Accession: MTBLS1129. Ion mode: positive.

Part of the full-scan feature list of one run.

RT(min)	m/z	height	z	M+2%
2.28	318.176	3.0e4	3	-
2.28	495.733	6.3e3	2	-
2.28	373.723	5.8e3	2	-
2.28	604.290	5.4e3	2	-
2.28	312.168	4.7e3	3	-
2.28	626.271	4.7e3	-	-
2.28	615.279	3.7e3	-	-
2.28	502.248	3.7e3	-	-
2.28	462.229	5.9e3	2	-
2.28	488.254	5.4e3	2	-
2.28	337.840	5.2e3	3	-
2.28	159.076	5.2e3	-	-
2.28	415.731	4.9e3	-	-
2.29	446.260	1.9e4	-	-
2.29	290.170	1.3e4	1	-
2.29	235.106	3.6e3	-	-
2.29	427.902	1.8e4	-	-
2.29	359.658	1.0e4	2	-
2.29	239.149	8.9e3	-	-
2.29	680.360	7.7e3	1	-
2.29	167.549	4.5e3	-	-
2.29	440.551	4.4e3	-	-
2.30	392.706	1.3e4	2	-
2.30	314.568	6.8e3	-	-
2.30	641.347	4.7e3	-	-
2.30	298.097	2.0e4	1	5
2.30	142.976	1.8e4	-	-
2.30	392.957	1.1e4	-	-
2.30	354.207	8.1e3	2	-
2.30	314.368	6.9e3	-	-
2.30	136.062	6.6e3	-	-
2.30	272.936	4.9e3	-	-
2.30	141.003	4.7e3	-	-
2.30	523.606	4.4e3	-	-
2.30	257.975	4.1e3	-	-
2.30	70.013	4.0e3	-	-
2.30	492.264	4.0e3	-	-
2.31	428.565	1.3e4	3	-
2.31	347.693	6.9e3	-	-
2.31	439.224	6.6e3	2	-
2.31	546.786	5.4e3	-	-
2.31	239.969	5.0e3	-	-
2.31	230.141	4.0e3	-	-
2.31	641.835	2.1e4	2	-
2.31	440.879	1.2e4	3	-
2.31	390.490	1.1e4	3	-
2.31	375.184	1.0e4	1	-
2.31	597.312	6.7e3	2	-
2.31	569.321	5.6e3	-	-
2.31	504.229	4.2e3	-	-
2.31	569.064	4.2e3	2	-
2.31	346.860	3.9e3	-	-
2.31	557.759	3.9e3	2	-
2.31	660.805	3.8e3	2	-
2.32	356.193	1.7e4	2	-
2.32	449.690	1.1e4	2	-
2.32	490.250	7.1e3	1	-
2.32	629.362	1.8e4	1	-
2.32	537.787	1.6e4	2	-
2.32	334.159	8.0e3	2	-
2.32	423.259	4.0e3	2	-
2.32	551.560	3.9e3	-	-
2.32	295.076	3.9e3	-	-
2.33	348.177	1.7e4	-	-
2.33	346.221	1.1e4	-	-
2.33	651.342	6.4e3	1	-
2.33	532.262	4.5e3	1	-
2.33	303.651	3.5e3	2	-
2.33	243.184	2.8e4	-	-
2.33	229.155	7.6e3	-	-
2.33	435.240	4.0e3	2	-
2.34	143.073	3.0e4	-	-
2.34	117.058	2.7e4	-	-
2.34	132.081	2.6e4	1	-
2.34	115.055	2.4e4	1	-
2.34	289.049	2.1e4	1	-
2.34	227.078	1.7e4	1	-
2.34	178.135	1.6e4	-	-
2.34	130.065	1.5e4	1	-
2.34	142.065	1.5e4	-	-
2.34	622.326	8.8e3	1	-
2.34	306.039	8.7e3	-	-
2.34	160.077	6.5e3	-	-
2.34	447.135	6.3e3	-	-
2.34	284.071	5.9e3	-	-
2.34	373.001	5.8e3	1	-
2.34	497.861	4.1e3	-	-
2.34	438.586	4.0e3	-	-
2.34	498.262	3.6e3	-	-
2.34	622.075	7.3e3	2	-
2.34	498.065	4.8e3	-	-
2.34	400.197	3.7e3	-	-
2.35	361.517	3.8e3	3	-
2.35	414.907	6.3e3	3	-
2.35	472.251	4.9e3	-	-
2.35	594.808	4.4e3	2	-
2.35	439.242	3.9e3	3	-
2.36	590.311	1.5e4	2	-
2.36	708.359	1.2e4	-	-
2.36	590.060	1.0e4	2	-
